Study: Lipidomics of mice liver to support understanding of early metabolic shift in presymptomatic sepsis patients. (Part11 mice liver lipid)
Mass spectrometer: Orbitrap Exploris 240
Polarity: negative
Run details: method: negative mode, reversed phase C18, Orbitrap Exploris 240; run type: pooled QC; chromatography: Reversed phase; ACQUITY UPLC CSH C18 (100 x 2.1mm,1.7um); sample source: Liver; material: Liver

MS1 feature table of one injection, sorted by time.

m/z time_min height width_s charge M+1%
1058.225 11.99 2.8e5 15 - -
1057.225 12.00 2.5e5 15 - -
804.631 12.00 2.1e5 14 - -
965.195 12.03 1.0e6 13 - -
1081.187 12.03 7.7e5 11 1 63
829.644 12.03 4.5e5 13 1 58
803.628 12.03 3.9e5 14 - -
969.189 12.03 3.3e5 15 1 42
875.144 12.03 3.3e5 13 - -
1006.168 12.03 2.7e5 10 - -
1024.178 12.03 2.3e5 12 - -
893.155 12.04 7.8e5 12 1 89
1099.170 12.04 3.5e5 12 1 102
1102.173 12.04 2.5e5 11 - -
1127.169 12.05 1.1e6 12 1 97
1028.186 12.05 8.0e5 7 1 86
1094.059 12.05 2.9e5 10 1 66
1129.043 12.05 1.7e5 10 - -
1003.170 12.06 9.5e5 12 1 74
966.195 12.06 8.6e5 14 1 97
1001.172 12.06 8.2e5 12 1 93
1079.188 12.06 7.4e5 11 1 93
780.554 12.06 6.5e5 12 1 54
1101.174 12.08 3.7e5 13 - -
876.146 12.08 2.8e5 12 1 84
1103.170 12.08 1.7e5 10 - -
249.978 12.09 8.2e5 3 - -
235.926 12.09 7.6e5 3 - -
1102.087 12.09 7.1e5 5 1 65
1100.088 12.09 5.5e5 6 1 99
1138.063 12.09 4.8e5 10 1 79
1110.121 12.09 4.3e5 4 1 83
1092.060 12.09 4.2e5 10 1 79
225.897 12.09 3.5e5 3 - -
1136.066 12.09 3.4e5 9 1 101
239.949 12.09 3.4e5 3 - -
1091.063 12.09 3.0e5 10 - -
1090.060 12.09 2.5e5 11 - -
1128.042 12.09 2.2e5 10 - -
229.921 12.09 2.1e5 4 - -
217.865 12.09 2.1e5 4 - -
1130.037 12.09 1.8e5 8 1 61
803.104 12.10 2.3e5 11 1 77
806.592 12.12 2.7e5 15 1 49
1051.186 12.12 2.1e5 16 1 90
1189.134 12.16 1.9e5 12 1 55
1029.157 12.21 6.7e5 10 - -
1229.204 12.24 2.0e5 13 1 112
1151.188 12.24 1.9e5 13 - -
1231.190 12.25 3.5e5 13 1 106
1153.187 12.25 2.7e5 13 1 78
1161.219 12.25 2.6e5 12 1 100
1152.189 12.25 2.2e5 11 - -
1115.212 12.26 2.8e5 13 1 106
249.978 12.28 3.5e5 3 - -
215.868 12.28 3.3e5 3 - -
239.949 12.28 2.8e5 3 - -
225.897 12.28 2.3e5 3 - -
1044.126 12.47 1.6e6 12 1 80
1054.157 12.47 1.1e6 12 1 84
1036.095 12.47 8.6e5 14 1 73
1034.097 12.47 5.8e5 13 1 75
1067.127 12.47 1.7e5 16 1 90
1064.190 12.49 7.3e5 4 1 80
249.978 12.49 5.8e5 3 - -
235.926 12.49 5.5e5 3 - -
855.659 12.49 4.2e5 14 1 69
231.932 12.49 2.4e5 3 - -
239.949 12.49 2.0e5 3 - -
225.897 12.49 1.9e5 3 - -
1041.228 12.50 2.6e5 12 1 34
1025.161 12.51 1.8e6 10 1 96
1143.132 12.51 3.6e5 16 1 68
1010.235 12.51 3.5e5 14 - -
1063.137 12.51 3.3e5 12 - -
964.270 12.51 2.3e5 10 1 68
1030.551 12.51 1.7e5 14 - -
900.594 12.52 4.0e5 14 1 47
1085.214 12.52 3.5e5 10 1 96
1049.279 12.52 2.7e5 12 1 77
963.270 12.52 2.3e5 9 - -
1090.154 12.52 1.8e5 10 1 63
1007.235 12.53 6.5e5 12 1 93
1140.155 12.53 2.4e5 13 - -
1142.135 12.55 4.4e5 13 - -
1061.142 12.55 2.7e5 8 1 100
962.564 12.57 2.1e5 16 1 57
1051.173 12.64 3.8e5 10 1 86
1053.169 12.65 4.2e5 11 - -
897.153 12.69 2.5e5 18 1 41
1033.187 12.70 2.0e5 14 - -
1095.057 12.71 5.4e5 11 - -
434.872 12.71 1.7e5 148 - -
895.154 12.72 7.3e5 20 - -
1024.178 12.72 5.0e5 13 - -
795.573 12.73 2.3e5 12 1 36
248.900 12.75 1.8e5 132 - -
1115.063 12.76 1.7e5 11 1 59
1092.058 12.78 1.2e6 12 1 86
1090.060 12.78 9.2e5 11 1 90
